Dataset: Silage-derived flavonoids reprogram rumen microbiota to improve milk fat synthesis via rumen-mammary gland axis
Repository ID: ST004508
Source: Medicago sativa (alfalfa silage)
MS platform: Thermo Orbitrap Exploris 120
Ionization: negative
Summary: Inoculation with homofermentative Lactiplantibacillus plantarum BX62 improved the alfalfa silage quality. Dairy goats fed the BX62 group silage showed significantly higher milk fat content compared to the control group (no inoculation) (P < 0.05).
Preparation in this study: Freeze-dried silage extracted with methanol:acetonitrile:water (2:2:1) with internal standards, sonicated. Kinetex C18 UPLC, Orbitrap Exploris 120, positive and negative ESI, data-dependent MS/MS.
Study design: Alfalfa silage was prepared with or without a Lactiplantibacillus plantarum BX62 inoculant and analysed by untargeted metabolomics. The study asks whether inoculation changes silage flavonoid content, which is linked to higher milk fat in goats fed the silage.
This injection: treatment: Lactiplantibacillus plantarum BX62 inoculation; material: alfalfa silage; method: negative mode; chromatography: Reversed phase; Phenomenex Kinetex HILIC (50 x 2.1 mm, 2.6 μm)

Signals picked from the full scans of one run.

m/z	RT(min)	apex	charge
444.197	0.62	9.4e5	-
188.034	0.62	9.4e5	-
229.155	0.62	7.1e6	1
358.149	0.62	7.0e6	1
340.186	0.62	6.5e6	1
322.139	0.62	6.3e6	1
147.044	0.62	5.3e6	1
291.107	0.62	5.3e6	-
367.123	0.62	4.9e6	1
340.150	0.62	4.6e6	1
312.155	0.62	4.3e6	1
217.061	0.62	3.8e6	-
312.108	0.62	3.7e6	1
432.233	0.62	3.2e6	-
396.125	0.62	3.2e6	1
321.071	0.62	3.0e6	1
328.150	0.62	2.4e6	-
236.095	0.62	2.3e6	-
215.055	0.62	2.2e6	-
340.124	0.62	1.9e6	-
455.095	0.62	1.8e6	-
254.079	0.62	1.8e6	-
211.071	0.62	1.8e6	-
197.045	0.62	1.8e6	-
368.155	0.62	1.7e6	-
120.012	0.62	1.7e6	-
371.097	0.62	1.6e6	-
326.123	0.62	1.6e6	-
145.050	0.62	1.5e6	-
584.196	0.62	1.4e6	-
330.202	0.62	1.4e6	-
293.149	0.62	1.4e6	-
633.249	0.62	1.3e6	-
344.181	0.62	1.3e6	-
169.013	0.62	1.3e6	-
443.102	0.62	1.3e6	-
336.128	0.62	1.3e6	-
233.066	0.62	1.2e6	-
273.108	0.62	1.2e6	-
188.092	0.62	1.2e6	-
